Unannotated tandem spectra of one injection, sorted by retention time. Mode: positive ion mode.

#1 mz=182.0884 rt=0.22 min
|mz|Rel. Int.|
|---:|---:|
|84.9617|65|
|97.9703|64|
|102.9443|228|
|116.9712|51|
|118.9213|146|
|120.9547|282|
|121.9580|54|
|122.9553|39|
|130.9496|100|
|132.9488|65|
|136.9321|257|
|138.9652|705|
|139.9653|73|
|140.9630|136|
|143.9696|38|
|148.9602|229|
|149.9609|38|
|154.9418|188|
|156.9751|1000|
|157.9752|105|
|158.9742|181|
|161.9790|54|
|166.0820|39|
|172.9519|51|
|174.9856|937|
|175.9865|99|
|176.9879|97|
|179.9907|127|

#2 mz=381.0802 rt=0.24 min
|mz|Rel. Int.|
|---:|---:|
|102.0944|116|
|112.0526|107|
|136.0617|62|
|136.9319|122|
|142.1251|89|
|154.9443|120|
|156.1033|1000|
|157.1043|103|
|164.0746|61|
|172.9534|79|
|174.8972|102|
|185.0708|71|
|186.0093|167|
|186.1132|64|
|190.9676|61|
|196.8791|261|
|196.9545|61|
|198.8827|100|
|202.1802|709|
|203.0540|236|
|203.1839|73|
|204.0196|164|
|212.8521|421|
|214.9659|324|
|228.9718|71|
|229.1189|68|
|350.8136|87|
|381.0800|77|

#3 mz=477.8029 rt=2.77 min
|mz|Rel. Int.|
|---:|---:|
|69.0369|53|
|86.0595|86|
|153.1021|261|
|154.0870|1000|
|155.0902|63|
|163.0439|43|
|171.1145|130|
|172.0978|250|
|173.1018|42|
|201.1243|42|
|234.0857|37|
|239.1397|129|
|247.0540|42|
|248.1610|37|
|251.1261|40|
|255.0721|37|
|256.1640|83|
|267.0744|32|
|274.1734|39|
|294.0200|37|
|324.2003|77|
|341.2186|37|
|384.2456|50|
|409.2461|53|
|410.2469|42|

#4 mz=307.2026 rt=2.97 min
|mz|Rel. Int.|
|---:|---:|
|60.0841|46|
|103.0556|41|
|120.0826|403|
|146.0611|585|
|163.1113|45|
|166.0856|113|
|192.0663|101|
|205.0184|48|
|220.1342|45|
|235.0693|61|
|250.0885|57|
|263.0707|363|
|264.0668|58|
|281.0797|65|
|287.0813|100|
|292.1546|40|
|305.0929|1000|
|307.2029|276|

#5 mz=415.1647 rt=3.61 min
|mz|Rel. Int.|
|---:|---:|
|153.0244|46|
|171.0395|31|
|183.0330|23|
|189.0448|37|
|209.0495|183|
|210.0554|23|
|211.0932|22|
|223.0977|20|
|227.0585|543|
|227.1133|22|
|228.0600|42|
|243.1013|23|
|245.0257|25|
|245.0705|930|
|246.0731|154|
|247.0768|28|
|249.0590|25|
|253.1379|25|
|255.1224|27|
|263.0801|1000|
|264.0851|130|
|265.0871|34|
|281.0906|28|
|323.0593|20|
|339.2289|25|
|347.0869|36|
|413.2465|33|
|415.1660|77|

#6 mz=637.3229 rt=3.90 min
|mz|Rel. Int.|
|---:|---:|
|245.1276|44|
|257.1262|21|
|259.1441|30|
|287.1394|347|
|288.1408|72|
|303.1322|44|
|305.1503|461|
|306.1521|80|
|315.1364|30|
|325.1227|28|
|325.1606|39|
|325.2017|40|
|327.1361|43|
|327.1743|21|
|329.1544|39|
|333.0619|146|
|343.1660|425|
|344.1732|1000|
|345.1783|212|
|346.1814|35|
|450.2050|23|
|468.2075|24|
|468.2520|25|
|469.2557|171|
|470.2586|77|
|512.2415|176|
|513.2399|35|
|637.3235|528|

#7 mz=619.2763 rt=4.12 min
|mz|Rel. Int.|
|---:|---:|
|204.9729|36|
|274.9346|46|
|287.1422|45|
|289.1562|38|
|289.9438|64|
|291.9389|46|
|311.1412|56|
|329.9598|36|
|331.9554|117|
|339.1343|52|
|351.9612|79|
|373.9652|42|
|391.9781|48|
|393.9717|191|
|395.9706|35|
|413.9775|144|
|415.9763|103|
|452.2168|37|
|455.9875|148|
|457.9821|36|
|462.2055|37|
|475.9956|234|
|477.9911|351|
|478.1945|36|
|478.9906|46|
|540.0076|1000|
|541.0068|97|
|558.0184|352|

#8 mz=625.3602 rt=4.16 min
|mz|Rel. Int.|
|---:|---:|
|301.1558|48|
|329.1491|21|
|343.1656|47|
|344.1742|163|
|345.1736|26|
|393.9698|33|
|413.9794|21|
|455.9897|29|
|468.2501|289|
|469.2539|96|
|475.9952|30|
|477.9905|55|
|540.0060|150|
|541.0093|20|
|558.0170|40|
|593.3324|203|
|594.3380|75|
|622.0291|1000|
|623.0322|257|

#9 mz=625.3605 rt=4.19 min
|mz|Rel. Int.|
|---:|---:|
|301.1585|35|
|343.1681|37|
|344.1732|92|
|393.9695|23|
|413.9795|22|
|455.9915|22|
|468.2508|239|
|469.2534|77|
|475.9948|36|
|477.9878|47|
|540.0068|118|
|541.0070|26|
|558.0168|41|
|593.3326|190|
|594.3358|69|
|622.0289|1000|
|623.0313|227|

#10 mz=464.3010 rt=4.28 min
|mz|Rel. Int.|
|---:|---:|
|123.0436|27|
|123.0797|34|
|137.0556|35|
|143.0860|28|
|149.1418|27|
|153.0223|29|
|206.1269|35|
|245.0650|28|
|255.0586|26|
|261.1615|26|
|271.0245|29|
|273.0398|209|
|274.0443|40|
|281.1196|24|
|285.1611|24|
|287.0529|32|
|302.0446|41|
|313.1222|33|
|315.1695|36|
|323.1590|24|
|343.1384|27|
|384.2489|27|
|406.1258|23|
|407.0824|25|
|436.1910|32|
|464.3000|1000|

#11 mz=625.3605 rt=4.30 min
|mz|Rel. Int.|
|---:|---:|
|331.9564|22|
|343.1668|27|
|344.1726|55|
|393.9742|40|
|455.9882|26|
|468.2498|141|
|469.2515|41|
|475.9981|35|
|477.9903|57|
|540.0078|131|
|541.0140|30|
|558.0177|43|
|593.3333|95|
|594.3345|34|
|622.0294|1000|
|623.0311|236|

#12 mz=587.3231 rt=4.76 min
|mz|Rel. Int.|
|---:|---:|
|137.0603|74|
|148.0779|38|
|181.0845|35|
|193.0877|42|
|213.1365|42|
|225.1376|36|
|227.1520|48|
|239.1540|48|
|243.1848|202|
|244.1888|71|
|254.1778|58|
|255.1868|1000|
|256.1888|215|
|269.1075|37|
|271.1090|35|
|283.1451|62|
|297.1342|35|
|311.1396|36|
|313.1189|73|
|329.1457|46|
|388.2389|58|
|389.2487|83|
|390.2466|64|
|448.1871|62|
|466.2362|39|
|555.2976|458|
|556.2999|196|
|587.3165|116|

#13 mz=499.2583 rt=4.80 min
|mz|Rel. Int.|
|---:|---:|
|137.0594|21|
|181.0854|27|
|195.0705|25|
|197.0809|24|
|231.0896|24|
|237.1069|29|
|239.0949|20|
|251.0937|49|
|251.1262|22|
|257.1082|29|
|267.1216|25|
|269.1073|356|
|270.1113|33|
|273.1128|28|
|287.1181|598|
|288.1213|85|
|305.1283|1000|
|306.1311|149|
|307.1339|22|
|323.1395|85|
|386.2711|45|
|404.2808|27|
|499.2552|127|

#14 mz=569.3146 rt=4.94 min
|mz|Rel. Int.|
|---:|---:|
|99.9895|62|
|100.0538|52|
|123.0443|103|
|137.0565|67|
|179.0747|75|
|195.0985|69|
|237.1103|80|
|243.1858|211|
|253.1041|57|
|255.1874|1000|
|256.1911|153|
|266.1042|69|
|267.1183|74|
|267.1524|99|
|269.1335|59|
|271.1457|54|
|271.1898|51|
|287.1390|96|
|293.1347|73|
|299.1418|81|
|305.1627|63|
|311.1492|54|
|325.1559|137|
|327.1479|104|
|331.0869|70|
|441.2097|54|
|566.4015|67|
|569.3107|346|

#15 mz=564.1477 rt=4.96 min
|mz|Rel. Int.|
|---:|---:|
|91.0506|47|
|137.0595|49|
|138.0921|43|
|247.0943|46|
|249.0942|45|
|250.1816|67|
|255.1880|59|
|311.0550|104|
|337.1547|55|
|339.1597|51|
|407.0227|43|
|444.1266|53|
|505.0723|41|
|505.1345|603|
|506.1360|182|
|507.1350|47|
|561.3359|62|
|562.1490|70|
|562.3675|46|
|562.4082|54|
|564.1434|1000|

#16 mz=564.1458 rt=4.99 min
|mz|Rel. Int.|
|---:|---:|
|119.0501|41|
|123.0427|105|
|131.0875|41|
|159.1170|48|
|161.0615|45|
|193.0523|42|
|209.0836|49|
|237.1078|41|
|250.1787|147|
|253.1045|43|
|311.0555|276|
|339.1518|45|
|432.7380|48|
|503.1303|67|
|505.1342|472|
|506.1425|106|
|507.1227|53|
|520.1232|48|
|562.1465|109|
|564.1448|1000|

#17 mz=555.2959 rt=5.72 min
|mz|Rel. Int.|
|---:|---:|
|122.0977|236|
|123.0433|88|
|146.0606|208|
|158.0836|122|
|166.0866|151|
|237.1146|110|
|255.1497|539|
|256.1530|94|
|257.1638|223|
|269.1632|84|
|281.1308|409|
|282.1336|166|
|285.2486|134|
|297.1211|75|
|299.1377|259|
|301.1534|100|
|309.1662|81|
|311.1392|96|
|374.1873|89|
|388.2072|199|
|389.2132|256|
|402.2159|142|
|403.2145|100|
|420.2303|171|
|434.2103|78|
|437.1960|89|
|446.2050|90|
|555.2914|1000|

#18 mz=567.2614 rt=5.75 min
|mz|Rel. Int.|
|---:|---:|
|123.0407|56|
|239.1201|60|
|243.1505|77|
|244.1561|51|
|251.1185|109|
|255.1482|142|
|256.1523|57|
|257.1631|111|
|265.0980|44|
|267.1166|140|
|279.1131|193|
|295.1174|49|
|295.1504|50|
|305.0940|61|
|311.1080|54|
|323.1054|94|
|479.2135|172|
|480.2205|62|
|494.2355|69|
|497.2604|59|
|507.2349|46|
|523.2599|73|
|538.2169|63|
|539.2643|86|
|540.2729|45|
|541.2473|52|
|552.2392|55|
|567.2598|1000|

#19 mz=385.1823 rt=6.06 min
|mz|Rel. Int.|
|---:|---:|
|95.0859|41|
|123.0833|68|
|139.0724|47|
|154.9324|50|
|165.0524|42|
|167.0397|41|
|181.0831|55|
|183.0615|45|
|190.9501|38|
|191.1814|50|
|197.0799|53|
|227.1880|42|
|237.1130|82|
|287.1213|49|
|313.1694|42|
|383.1829|1000|
|383.2316|50|
|385.1849|115|

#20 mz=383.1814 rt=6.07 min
|mz|Rel. Int.|
|---:|---:|
|107.0488|23|
|109.1018|23|
|121.0649|26|
|121.1033|32|
|123.0426|30|
|181.0849|24|
|209.0750|44|
|223.0936|28|
|237.1145|42|
|255.1173|25|
|295.1542|35|
|311.1423|23|
|331.1840|24|
|383.1847|1000|

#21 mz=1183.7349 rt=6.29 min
|mz|Rel. Int.|
|---:|---:|
|129.1061|14|
|183.1492|19|
|197.0832|16|
|247.1475|12|
|391.2342|19|
|453.2739|23|
|473.2828|20|
|509.2257|13|
|542.3242|18|
|569.2767|28|
|601.3737|21|
|602.3837|12|
|706.3910|13|
|730.4171|15|
|805.4652|14|
|932.5369|26|
|1183.7299|1000|

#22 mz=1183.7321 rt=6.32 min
|mz|Rel. Int.|
|---:|---:|
|183.1549|13|
|223.0923|12|
|243.1352|12|
|340.1808|12|
|426.3276|13|
|473.2856|12|
|503.2509|14|
|542.3096|22|
|543.3202|15|
|555.3835|11|
|601.3708|22|
|730.4135|25|
|765.5127|13|
|793.5139|16|
|804.4406|12|
|932.5312|27|
|933.5666|11|
|1055.6637|12|
|1056.6295|13|
|1155.7361|13|
|1183.7338|1000|

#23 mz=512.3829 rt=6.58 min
|mz|Rel. Int.|
|---:|---:|
|121.0636|26|
|123.0816|24|
|157.0161|22|
|165.0529|31|
|179.0698|35|
|181.0852|59|
|197.0828|32|
|209.0783|39|
|235.1269|21|
|237.1107|39|
|239.0616|24|
|251.1203|27|
|267.1193|38|
|279.1220|29|
|327.2874|53|
|451.2224|25|
|452.2219|73|
|455.3169|53|
|477.2978|121|
|478.2988|30|
|489.2955|34|
|507.2971|35|
|510.2610|22|
|512.3821|1000|

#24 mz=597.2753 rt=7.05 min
|mz|Rel. Int.|
|---:|---:|
|123.0420|144|
|127.0787|47|
|181.0898|41|
|193.0833|57|
|197.0792|149|
|209.0766|48|
|221.1518|41|
|237.1148|87|
|249.1107|59|
|251.0932|41|
|251.1232|55|
|255.1226|66|
|295.1134|69|
|295.1522|90|
|296.1371|42|
|311.1445|84|
|323.1017|55|
|335.1946|44|
|337.1642|38|
|520.2538|46|
|521.2606|109|
|539.2866|47|
|547.2330|80|
|565.2471|1000|
|566.2501|409|
|567.2566|66|
|595.2742|47|
|595.3710|212|

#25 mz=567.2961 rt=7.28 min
|mz|Rel. Int.|
|---:|---:|
|164.0791|37|
|193.0849|43|
|197.0797|56|
|210.0809|30|
|233.1125|29|
|237.1106|35|
|251.1250|40|
|267.1150|36|
|279.1153|29|
|291.1309|33|
|295.1499|32|
|337.1803|29|
|339.1196|36|
|355.1275|32|
|392.2184|30|
|490.2403|33|
|508.2980|57|
|509.2938|43|
|523.2699|145|
|565.2500|118|
|567.2989|1000|

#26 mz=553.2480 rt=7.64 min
|mz|Rel. Int.|
|---:|---:|
|123.0437|63|
|179.0666|34|
|181.0843|32|
|195.0992|29|
|237.1112|46|
|251.1333|28|
|295.1532|50|
|311.1510|34|
|365.1984|22|
|422.2468|41|
|463.2487|24|
|466.2388|24|
|478.2392|150|
|479.2458|89|
|481.2663|47|
|492.2439|27|
|509.2527|95|
|510.2354|34|
|523.2692|42|
|524.2456|25|
|525.2537|110|
|526.2530|30|
|533.2563|38|
|534.2640|29|
|535.2287|32|
|536.2419|36|
|551.2664|1000|
|553.2487|347|

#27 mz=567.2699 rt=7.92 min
|mz|Rel. Int.|
|---:|---:|
|80.9504|58|
|123.0421|79|
|165.0530|62|
|167.0310|58|
|193.0886|55|
|195.0988|55|
|205.0851|50|
|209.0782|89|
|237.1087|217|
|251.1253|68|
|267.1173|106|
|268.1170|51|
|283.1186|58|
|295.1527|122|
|317.2033|56|
|323.1485|127|
|339.1425|73|
|496.2823|72|
|507.2344|70|
|510.2313|135|
|523.2654|152|
|524.2418|87|
|526.2563|75|
|537.2909|58|
|539.2718|141|
|565.2832|1000|
|565.4258|52|
|567.2679|436|

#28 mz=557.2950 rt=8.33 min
|mz|Rel. Int.|
|---:|---:|
|121.0616|305|
|123.0424|1000|
|123.0821|218|
|136.0524|208|
|156.9876|208|
|179.0674|239|
|181.0863|579|
|193.0838|326|
|195.1032|397|
|197.0780|395|
|209.0785|676|
|223.1010|246|
|235.1331|329|
|237.1105|830|
|251.1254|444|
|253.1422|244|
|286.0168|272|
|295.1508|570|
|299.0678|397|
|309.1254|314|
|309.1689|210|
|311.1438|329|
|323.1497|236|
|335.1840|302|
|347.2606|208|
|355.0694|525|
|367.1730|258|
|555.2856|295|

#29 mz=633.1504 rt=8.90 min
|mz|Rel. Int.|
|---:|---:|
|123.0433|81|
|181.0854|69|
|193.0832|35|
|195.1013|70|
|197.0778|76|
|209.0796|47|
|211.0974|41|
|237.1115|97|
|251.1259|41|
|253.1360|31|
|255.1227|47|
|269.1310|39|
|271.1147|35|
|277.1414|31|
|293.1372|38|
|295.1535|61|
|311.1459|62|
|323.1481|41|
|327.1367|34|
|327.1739|41|
|329.1610|65|
|329.2454|39|
|355.0706|31|
|356.0707|39|
|369.1935|58|
|631.3317|35|
|631.4421|44|
|633.1501|1000|

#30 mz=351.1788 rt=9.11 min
|mz|Rel. Int.|
|---:|---:|
|109.0662|56|
|123.0410|190|
|165.0526|76|
|177.0925|107|
|179.0707|74|
|179.1068|102|
|181.0844|158|
|193.0838|56|
|209.0785|115|
|223.0926|120|
|233.1185|133|
|235.0973|648|
|235.1324|80|
|236.1004|128|
|237.1063|111|
|251.1292|130|
|262.1518|68|
|279.1479|55|
|291.1235|252|
|291.1592|92|
|293.1358|1000|
|294.1307|85|
|312.3303|137|
|349.1646|133|
|349.1946|182|
|351.1756|564|

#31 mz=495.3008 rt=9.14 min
|mz|Rel. Int.|
|---:|---:|
|123.0424|90|
|137.0576|33|
|137.0964|30|
|165.0537|73|
|177.0914|32|
|179.0660|30|
|179.1035|41|
|193.0867|51|
|195.1020|38|
|197.0802|40|
|209.0780|57|
|221.1154|30|
|235.1309|50|
|237.1098|145|
|251.0899|39|
|251.1265|67|
|253.1075|41|
|265.1046|33|
|267.1220|45|
|293.1338|36|
|295.1520|51|
|307.1499|34|
|311.1824|32|
|325.1584|36|
|337.1653|31|
|493.2242|47|
|493.2653|37|
|495.2996|1000|

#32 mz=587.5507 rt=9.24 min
|mz|Rel. Int.|
|---:|---:|
|121.0642|28|
|123.0419|181|
|124.0862|27|
|137.0602|53|
|139.0737|31|
|179.0663|32|
|181.0847|72|
|193.0854|40|
|195.1011|80|
|197.0784|60|
|209.0805|75|
|211.0966|54|
|223.0979|51|
|235.1344|37|
|237.1104|85|
|238.1170|44|
|249.1112|33|
|250.1183|33|
|251.1270|85|
|253.1400|29|
|255.1193|42|
|267.1215|39|
|295.1554|57|
|296.1539|31|
|311.1476|28|
|341.1582|37|
|529.4146|28|
|587.5508|1000|

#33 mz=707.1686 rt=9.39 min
|mz|Rel. Int.|
|---:|---:|
|123.0434|60|
|137.0583|44|
|177.0892|28|
|181.0833|69|
|195.1012|56|
|197.0762|43|
|209.0827|49|
|211.0928|44|
|237.1092|44|
|251.1247|37|
|287.0889|26|
|293.1374|37|
|295.1497|30|
|311.1461|53|
|323.1418|28|
|329.1583|59|
|351.1715|27|
|353.1606|38|
|355.0745|42|
|356.0761|36|
|369.1927|41|
|381.1850|30|
|409.2305|36|
|427.2302|27|
|427.3180|28|
|704.5616|30|
|705.3799|66|
|707.1707|1000|

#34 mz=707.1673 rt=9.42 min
|mz|Rel. Int.|
|---:|---:|
|123.0438|141|
|137.0594|91|
|163.0755|75|
|179.0679|91|
|181.0850|109|
|193.0852|104|
|197.0807|147|
|200.9544|79|
|209.0759|116|
|211.0958|71|
|226.9533|66|
|235.1340|83|
|237.1123|225|
|253.1094|65|
|253.1383|55|
|255.1203|61|
|271.1164|56|
|271.1544|66|
|295.1547|115|
|329.1555|63|
|341.1551|70|
|367.1788|62|
|383.2015|86|
|385.1820|98|
|401.2039|61|
|403.1960|56|
|705.3829|118|
|707.1699|1000|

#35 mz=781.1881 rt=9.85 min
|mz|Rel. Int.|
|---:|---:|
|123.0400|151|
|137.0580|153|
|158.9596|59|
|181.0830|85|
|195.0996|110|
|197.0784|130|
|211.0959|97|
|216.9218|161|
|218.9197|57|
|235.1305|66|
|237.1101|167|
|251.1306|81|
|255.1229|83|
|295.1505|69|
|311.1464|110|
|323.1429|60|
|351.1859|93|
|355.0707|63|
|365.1917|58|
|367.1801|98|
|369.1984|98|
|381.1881|89|
|385.1785|65|
|421.1884|58|
|423.2008|68|
|425.2165|68|
|465.2408|69|
|781.1876|1000|

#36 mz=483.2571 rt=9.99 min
|mz|Rel. Int.|
|---:|---:|
|121.0649|131|
|123.0428|623|
|137.0581|299|
|177.0897|323|
|179.0683|317|
|181.0837|340|
|184.8904|136|
|193.0832|210|
|195.1003|529|
|197.0787|192|
|209.0794|247|
|209.1140|227|
|223.0962|353|
|235.1311|289|
|237.1102|1000|
|238.1141|197|
|249.1118|131|
|251.1241|182|
|253.1431|143|
|281.1360|131|
|291.1585|155|
|295.1522|621|
|311.1476|167|
|311.1859|145|
|323.1506|140|
|353.1961|171|
|481.2523|221|
|483.2565|326|

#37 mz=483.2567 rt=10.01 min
|mz|Rel. Int.|
|---:|---:|
|123.0426|492|
|137.0592|304|
|139.0731|122|
|177.0887|185|
|179.0684|376|
|181.0818|388|
|193.0833|181|
|195.0994|379|
|209.0796|340|
|209.1148|251|
|221.1148|120|
|223.0943|172|
|235.0976|117|
|235.1312|282|
|237.1114|1000|
|238.1151|160|
|239.1254|120|
|251.1234|240|
|253.1419|201|
|293.1394|220|
|293.1722|125|
|295.1524|568|
|309.1323|121|
|311.1472|152|
|353.1981|145|
|423.2417|133|
|481.2603|252|
|483.2557|264|

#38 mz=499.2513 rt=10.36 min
|mz|Rel. Int.|
|---:|---:|
|121.0641|155|
|123.0419|847|
|137.0583|333|
|158.9643|282|
|177.0876|228|
|179.0684|438|
|179.1058|211|
|181.0859|382|
|193.0826|310|
|195.0996|419|
|197.0782|273|
|209.0805|193|
|211.0966|127|
|223.0956|236|
|235.1332|321|
|237.1113|1000|
|239.0903|201|
|251.1266|410|
|253.1051|274|
|253.1423|200|
|293.1382|159|
|295.1524|580|
|309.1311|169|
|309.1685|491|
|311.1453|301|
|369.1879|240|
|497.2744|250|
|499.2444|159|

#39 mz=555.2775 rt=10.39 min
|mz|Rel. Int.|
|---:|---:|
|123.0425|884|
|137.0578|371|
|158.9655|242|
|163.0733|205|
|179.0683|386|
|181.0849|718|
|193.0855|272|
|195.0987|542|
|197.0795|442|
|209.0777|381|
|216.9251|292|
|223.0952|216|
|226.9505|180|
|235.1328|335|
|237.1099|1000|
|251.1271|545|
|255.1201|222|
|267.1199|269|
|277.1407|204|
|293.1354|248|
|295.1526|787|
|309.1272|177|
|309.1689|187|
|311.1463|392|
|367.2122|188|
|369.1892|191|
|427.2245|241|
|553.2905|340|

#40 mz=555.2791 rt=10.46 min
|mz|Rel. Int.|
|---:|---:|
|123.0423|737|
|137.0574|280|
|179.0674|348|
|179.1044|241|
|181.0845|451|
|193.0853|341|
|195.0989|452|
|197.0809|330|
|209.0774|253|
|211.0932|271|
|223.0961|258|
|235.1314|527|
|237.1091|1000|
|251.1279|497|
|253.1058|303|
|253.1420|236|
|267.1201|244|
|293.1379|252|
|293.1727|245|
|295.1517|574|
|296.1550|222|
|307.1523|282|
|309.1662|268|
|311.1466|256|
|351.1774|224|
|427.2296|261|
|553.2944|340|
|555.2795|270|

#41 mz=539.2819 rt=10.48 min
|mz|Rel. Int.|
|---:|---:|
|123.0427|708|
|137.0578|183|
|163.0727|194|
|179.0675|219|
|181.0843|687|
|193.0828|274|
|195.0995|394|
|200.9537|170|
|209.0799|159|
|235.1296|339|
|237.1103|1000|
|239.1253|158|
|251.1250|312|
|269.1356|182|
|277.1403|282|
|279.1247|181|
|281.1349|175|
|282.2807|229|
|293.1364|346|
|293.1727|177|
|295.1539|492|
|311.1493|207|
|325.1587|161|
|351.1775|258|
|353.1986|190|
|537.2659|238|
|537.3071|263|
|539.2809|351|

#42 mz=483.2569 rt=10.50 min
|mz|Rel. Int.|
|---:|---:|
|121.0626|146|
|123.0420|430|
|137.0569|182|
|163.0748|120|
|177.0884|272|
|179.0690|417|
|181.0837|404|
|193.0866|242|
|195.0984|428|
|209.0785|275|
|209.1137|114|
|211.0938|116|
|223.0952|190|
|235.1320|202|
|237.1101|1000|
|251.1262|241|
|253.1409|123|
|255.1230|128|
|267.1208|202|
|279.1202|121|
|293.1355|134|
|295.1508|575|
|309.1342|143|
|309.1696|159|
|351.1759|124|
|353.1956|149|
|481.2484|269|
|483.2514|276|

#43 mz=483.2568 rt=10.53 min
|mz|Rel. Int.|
|---:|---:|
|123.0419|621|
|137.0578|187|
|177.0894|118|
|179.0697|268|
|181.0839|336|
|183.0654|107|
|193.0843|292|
|195.1003|296|
|197.0787|98|
|209.0791|248|
|223.0938|227|
|235.1322|188|
|237.1108|1000|
|238.1151|96|
|251.1257|268|
|253.1441|104|
|267.1225|110|
|277.1423|99|
|291.1582|103|
|293.1383|116|
|295.1520|541|
|296.1594|98|
|309.1635|117|
|351.1789|177|
|353.1934|259|
|481.2453|199|
|481.2782|157|
|483.2577|301|

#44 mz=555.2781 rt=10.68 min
|mz|Rel. Int.|
|---:|---:|
|90.9778|340|
|123.0423|720|
|137.0572|425|
|158.9658|340|
|177.0884|243|
|179.0683|460|
|181.0838|771|
|193.0855|281|
|195.1016|817|
|196.1042|195|
|197.0778|332|
|209.0798|202|
|211.0937|234|
|221.1179|247|
|223.0951|405|
|235.1309|393|
|237.1108|1000|
|251.1243|397|
|253.1056|254|
|253.1394|191|
|267.1201|188|
|293.1323|264|
|295.1521|517|
|311.1501|306|
|353.1945|219|
|365.1982|193|
|427.2375|200|
|553.2895|342|

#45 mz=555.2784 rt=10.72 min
|mz|Rel. Int.|
|---:|---:|
|123.0426|521|
|137.0593|276|
|158.9641|250|
|163.0738|192|
|179.0701|192|
|181.0847|602|
|193.0856|239|
|195.1002|444|
|197.0783|341|
|209.0768|195|
|216.9241|167|
|221.1134|161|
|223.0951|175|
|226.9523|169|
|235.1339|205|
|237.1094|1000|
|251.1252|335|
|253.1411|211|
|293.1331|161|
|293.1733|163|
|295.1518|675|
|309.1691|282|
|311.1484|267|
|365.1914|193|
|367.2089|182|
|369.1906|157|
|553.2894|181|
|555.2791|167|

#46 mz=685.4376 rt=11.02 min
|mz|Rel. Int.|
|---:|---:|
|123.0421|49|
|137.0588|20|
|163.0757|13|
|181.0826|12|
|193.0848|21|
|195.1014|24|
|197.0797|12|
|205.0453|15|
|209.0788|31|
|223.0945|14|
|226.9505|14|
|237.1113|31|
|251.1251|16|
|267.1212|18|
|295.1491|26|
|309.1686|15|
|311.1454|16|
|323.1483|29|
|325.1617|29|
|327.1447|12|
|329.1553|14|
|367.1749|13|
|369.1927|13|
|381.1873|19|
|385.1838|22|
|683.3645|14|
|683.4333|21|
|685.4368|1000|

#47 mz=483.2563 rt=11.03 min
|mz|Rel. Int.|
|---:|---:|
|121.0631|129|
|123.0426|617|
|137.0582|201|
|139.0743|116|
|177.0880|131|
|179.0691|287|
|181.0836|351|
|193.0837|280|
|195.1008|453|
|209.0799|242|
|221.1153|154|
|223.0946|176|
|235.1319|296|
|237.1105|1000|
|251.1247|244|
|253.1385|135|
|267.1173|119|
|277.1421|119|
|293.1364|248|
|293.1773|162|
|295.1175|118|
|295.1527|759|
|309.1286|112|
|351.1794|133|
|353.1924|213|
|481.2447|191|
|481.2695|237|
|483.2557|242|

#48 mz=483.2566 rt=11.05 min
|mz|Rel. Int.|
|---:|---:|
|123.0419|407|
|137.0571|295|
|163.0726|171|
|177.0889|132|
|179.0698|386|
|179.1063|149|
|181.0838|391|
|193.0868|126|
|195.0991|467|
|209.0780|191|
|223.0937|148|
|235.0938|138|
|235.1304|400|
|237.1110|1000|
|238.1114|127|
|249.1143|118|
|251.1244|192|
|253.1397|122|
|267.1229|178|
|279.1250|137|
|293.1395|206|
|295.1518|605|
|309.1657|174|
|311.1462|121|
|351.1814|121|
|353.1932|189|
|481.2504|293|
|483.2561|357|

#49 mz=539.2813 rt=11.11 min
|mz|Rel. Int.|
|---:|---:|
|121.0643|237|
|123.0425|816|
|137.0583|198|
|158.9654|219|
|163.0738|202|
|177.0884|213|
|179.0684|270|
|181.0822|444|
|191.0692|184|
|193.0837|326|
|195.1012|539|
|200.9511|376|
|205.0446|183|
|209.0807|201|
|221.1153|180|
|235.1302|315|
|237.1098|1000|
|251.1287|172|
|253.1421|252|
|293.1351|436|
|295.1530|833|
|309.1330|212|
|309.1684|184|
|311.1466|262|
|351.1802|348|
|353.1967|185|
|537.2604|265|
|539.2805|344|

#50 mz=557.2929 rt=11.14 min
|mz|Rel. Int.|
|---:|---:|
|121.0631|233|
|123.0411|1000|
|137.0566|557|
|158.9648|260|
|179.0687|339|
|181.0848|900|
|183.0645|247|
|193.0852|320|
|195.0992|913|
|197.0791|421|
|209.0800|386|
|216.9244|235|
|221.1170|316|
|226.9535|306|
|235.1296|433|
|237.1106|917|
|251.1274|305|
|253.1077|228|
|253.1389|228|
|255.1210|358|
|295.1135|225|
|295.1542|648|
|309.1634|287|
|311.1473|356|
|351.1799|279|
|365.1932|300|
|555.3083|406|
|557.2874|396|

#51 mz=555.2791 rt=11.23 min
|mz|Rel. Int.|
|---:|---:|
|123.0426|845|
|137.0586|252|
|158.9653|299|
|179.0687|171|
|181.0848|559|
|193.0852|183|
|195.0998|480|
|197.0803|284|
|209.0759|183|
|216.9238|183|
|221.1171|172|
|223.0954|232|
|226.9511|303|
|235.1312|195|
|237.1115|1000|
|251.1272|222|
|277.1419|173|
|293.1348|194|
|295.1530|585|
|307.1495|209|
|309.1342|195|
|309.1735|199|
|311.1472|385|
|351.1789|207|
|365.1919|175|
|369.1911|235|
|425.2192|188|
|555.2742|216|

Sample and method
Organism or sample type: Ceratotherium simum simum
Instrument: maXis
Preparation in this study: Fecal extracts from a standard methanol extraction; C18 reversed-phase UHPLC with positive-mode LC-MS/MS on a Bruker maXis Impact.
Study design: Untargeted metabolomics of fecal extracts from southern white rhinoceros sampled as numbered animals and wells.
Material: feces
Method: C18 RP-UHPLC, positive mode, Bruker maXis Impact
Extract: methanol
Dataset: SD Zoo - TheWilds - Maxis
